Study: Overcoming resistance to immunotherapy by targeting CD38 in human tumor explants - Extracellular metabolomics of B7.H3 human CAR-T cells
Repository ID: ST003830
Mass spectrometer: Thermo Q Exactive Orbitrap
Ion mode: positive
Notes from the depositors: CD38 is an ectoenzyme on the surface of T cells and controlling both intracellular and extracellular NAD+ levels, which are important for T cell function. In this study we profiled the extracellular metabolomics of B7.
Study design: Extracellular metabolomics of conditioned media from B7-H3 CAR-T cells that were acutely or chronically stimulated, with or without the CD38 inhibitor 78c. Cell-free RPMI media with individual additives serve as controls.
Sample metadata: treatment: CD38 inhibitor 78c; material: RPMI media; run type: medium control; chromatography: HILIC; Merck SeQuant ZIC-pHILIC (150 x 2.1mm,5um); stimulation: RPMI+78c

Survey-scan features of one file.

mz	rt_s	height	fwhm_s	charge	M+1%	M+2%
352.160	107	3.1e6	12	1	15	-
437.193	107	2.3e6	14	1	31	-
105.033	107	2.2e6	15	1	10	-
458.234	107	1.3e6	14	1	19	-
367.245	107	1.2e6	15	1	19	-
329.005	107	1.2e6	13	-	-	-
360.180	107	1.2e6	16	-	-	-
378.264	107	1.1e6	13	-	-	-
441.208	107	1.0e6	14	1	27	-
453.168	107	7.4e5	13	-	-	-
86.096	107	5.1e5	18	-	-	-
473.265	107	4.9e5	16	-	-	-
535.216	107	4.9e5	14	-	-	-
331.002	107	3.8e5	10	-	-	-
253.216	107	3.6e5	13	-	-	-
536.213	108	1.8e6	15	1	32	-
387.193	108	1.6e6	14	1	24	-
484.190	108	1.5e6	12	1	31	-
327.232	108	1.5e6	13	1	23	-
345.263	108	1.3e6	16	-	-	-
327.008	108	1.3e6	12	-	-	-
343.227	108	1.1e6	14	1	32	-
380.279	108	8.8e5	13	-	-	-
325.216	108	8.8e5	14	-	-	-
319.227	108	8.3e5	14	-	-	-
303.232	108	7.3e5	12	1	27	-
397.201	108	7.3e5	14	1	29	-
345.242	108	7.2e5	14	-	-	-
243.183	108	7.1e5	14	-	-	-
301.216	108	6.8e5	13	-	-	-
457.238	108	5.9e5	17	-	-	-
596.364	108	5.8e5	8	1	42	-
329.247	108	5.5e5	14	-	-	-
271.227	108	4.8e5	12	-	-	-
353.078	108	4.5e5	10	-	-	-
171.138	108	4.4e5	14	-	-	-
431.161	108	4.4e5	10	-	-	-
519.186	108	4.1e5	12	-	-	-
329.268	108	4.0e5	13	-	-	-
502.295	108	3.9e5	14	-	-	-
356.278	108	3.8e5	12	-	-	-
220.170	108	3.6e5	8	-	-	-
353.267	108	3.4e5	18	-	-	-
632.359	108	3.2e5	12	-	-	-
524.372	110	3.3e6	17	-	-	-
570.356	110	2.3e6	17	1	33	10
178.123	110	1.9e6	91	1	14	-
359.221	110	9.0e5	13	-	-	-
297.242	110	8.7e5	10	-	-	-
383.219	110	8.5e5	13	1	26	-
361.237	110	6.6e5	12	-	-	-
569.343	110	6.0e5	12	-	-	-
321.242	110	5.8e5	13	-	-	-
385.235	110	5.7e5	14	-	-	-
510.356	110	5.5e5	12	-	-	-
634.375	110	5.4e5	14	-	-	-
354.264	110	5.3e5	10	-	-	-
330.264	110	4.7e5	12	-	-	-
107.086	110	4.6e5	16	-	-	-
267.195	110	4.6e5	12	-	-	-
359.164	110	4.5e5	9	-	-	-
285.206	110	4.3e5	10	-	-	-
299.222	110	4.1e5	10	-	-	-
282.141	110	3.9e5	15	-	-	-
399.214	110	3.7e5	9	-	-	-
159.065	110	3.6e5	12	-	-	-
396.201	110	3.6e5	9	-	-	-
518.276	110	3.5e5	12	-	-	-
440.212	110	3.2e5	9	-	-	-
162.076	111	2.9e6	10	-	-	-
316.212	111	1.6e6	13	-	-	-
104.107	111	1.1e6	14	-	-	-
606.344	111	7.9e5	13	-	-	-
235.165	111	6.0e5	8	-	-	-
147.040	111	5.0e5	9	-	-	-
290.171	111	4.7e5	9	-	-	-
277.216	111	4.0e5	12	-	-	-
480.345	111	3.3e5	9	-	-	-
351.180	112	9.5e5	8	-	-	-
276.196	112	7.0e5	10	-	-	-
337.236	112	6.5e5	9	-	-	-
279.232	112	5.3e5	12	-	-	-
375.216	112	4.9e5	10	-	-	-
238.180	112	4.6e5	8	-	-	-
240.121	112	4.5e5	8	-	-	-
317.211	112	3.9e5	12	-	-	-
364.196	112	3.7e5	7	-	-	-
199.133	112	3.6e5	9	-	-	-
315.253	112	3.4e5	8	-	-	-
239.128	113	1.1e6	7	-	-	-
324.202	113	6.2e5	7	-	-	-
269.211	113	6.1e5	9	-	-	-
396.274	113	6.0e5	10	-	-	-
341.211	113	5.7e5	13	-	-	-
280.136	113	5.7e5	9	-	-	-
377.231	113	4.2e5	8	-	-	-
101.060	113	4.1e5	10	-	-	-
269.138	113	3.9e5	6	-	-	-
288.253	113	3.9e5	9	-	-	-
257.129	113	3.3e5	8	-	-	-
320.170	113	3.3e5	8	-	-	-
331.248	114	1.8e6	9	-	-	-
192.138	114	1.7e6	8	-	-	-
295.227	114	1.4e6	13	-	-	-
544.340	114	1.3e6	16	-	-	-
459.251	114	1.3e6	17	1	27	-
353.230	114	1.2e6	7	-	-	-
73.076	114	1.1e6	13	-	-	-
546.356	114	1.0e6	14	-	-	-
313.237	114	8.9e5	13	-	-	-
476.278	114	8.5e5	14	-	-	-
390.071	114	8.4e5	7	-	-	-
379.249	114	7.3e5	8	-	-	-
296.131	114	6.8e5	7	1	34	-
319.075	114	6.4e5	5	-	-	-
137.082	114	6.1e5	5	-	-	-
454.293	114	5.4e5	12	-	-	-
437.266	114	4.7e5	12	-	-	-
235.154	114	4.6e5	7	-	-	-
255.159	114	4.4e5	5	-	-	-
293.196	114	4.4e5	7	-	-	-
167.107	114	4.3e5	6	-	-	-
401.230	114	4.2e5	8	-	-	-
423.275	114	3.5e5	10	-	-	-
494.325	115	3.5e6	20	-	-	-
568.340	115	1.9e6	16	-	-	-
113.060	115	1.3e6	7	-	-	-
366.148	115	1.2e6	11	-	-	-
398.290	115	6.2e5	7	-	-	-
357.236	115	5.6e5	8	-	-	-
608.386	117	2.5e6	13	1	32	-
652.411	117	1.8e6	11	1	38	-
251.185	117	1.5e6	7	-	-	-
696.437	117	1.2e6	14	-	-	-
525.375	117	1.1e6	20	-	-	-
349.121	117	9.4e5	8	-	-	-
180.066	117	9.2e5	5	-	-	-
517.331	118	2.1e6	11	-	-	-
464.283	118	1.9e6	9	-	-	-
210.149	118	6.5e5	15	-	-	-
564.359	119	3.4e6	13	-	-	-
217.064	119	2.1e6	10	-	-	-
500.305	119	2.0e6	6	-	-	-
360.087	119	1.8e6	11	-	-	-
707.160	119	9.7e5	10	-	-	-
76.909	119	8.9e5	9	-	-	-
211.097	119	7.5e5	9	-	-	-
177.068	120	3.1e6	9	-	-	-
198.053	120	2.9e6	9	-	-	-
76.798	120	2.3e6	10	-	-	-
505.212	120	2.2e6	10	-	-	-
83.775	120	2.2e6	11	-	-	-
76.797	120	1.6e6	8	-	-	-
482.294	120	1.2e6	15	-	-	-
313.098	120	1.2e6	8	-	-	-
115.037	120	1.1e6	10	-	-	-
291.116	120	1.1e6	11	-	-	-
76.908	120	9.9e5	8	-	-	-
130.065	120	8.9e5	10	-	-	-
70.065	120	8.4e5	9	-	-	-
375.098	120	7.8e5	10	-	-	-
115.035	120	7.2e5	11	-	-	-
91.736	120	6.6e5	13	-	-	-
115.021	120	5.9e5	7	-	-	-
91.053	121	3.4e6	10	-	-	-
398.115	121	3.0e6	13	1	29	-
393.159	121	1.7e6	11	-	-	-
182.025	121	9.5e5	11	-	-	-
148.076	121	7.1e5	11	-	-	-
75.026	121	4.8e5	8	-	-	-
160.096	122	2.9e6	13	-	-	-
510.170	122	2.2e6	8	-	-	-
159.990	122	1.8e6	7	-	-	-
160.056	122	1.7e6	10	-	-	-
87.026	122	1.5e6	9	-	-	-
114.042	122	1.2e6	7	-	-	-
289.100	122	9.1e5	9	-	-	-
468.309	122	8.7e5	14	-	-	-
713.168	122	7.9e5	10	-	-	-
175.063	122	7.7e5	7	-	-	-
338.114	123	2.8e6	11	-	-	-
176.060	123	1.9e6	9	-	-	-
120.081	123	1.8e6	11	-	-	-
329.093	123	1.6e6	22	-	-	-
100.021	123	1.5e6	9	-	-	-
174.058	125	2.8e6	8	-	-	-
343.295	125	2.7e6	13	-	-	-
450.322	125	2.5e6	11	-	-	-
415.304	125	7.8e5	8	-	-	-
393.210	125	6.4e5	6	-	-	-
565.362	125	5.0e5	6	-	-	-
128.053	126	2.4e6	10	-	-	-
379.070	126	1.4e6	17	-	-	-
665.208	126	1.3e6	6	-	-	-
177.102	126	7.2e5	35	-	-	-
77.281	126	3.9e5	5	-	-	-
353.047	127	3.3e6	8	1	19	-
367.175	127	1.6e6	8	-	-	-
193.144	127	1.6e6	7	-	-	-
347.082	127	1.4e6	8	-	-	-
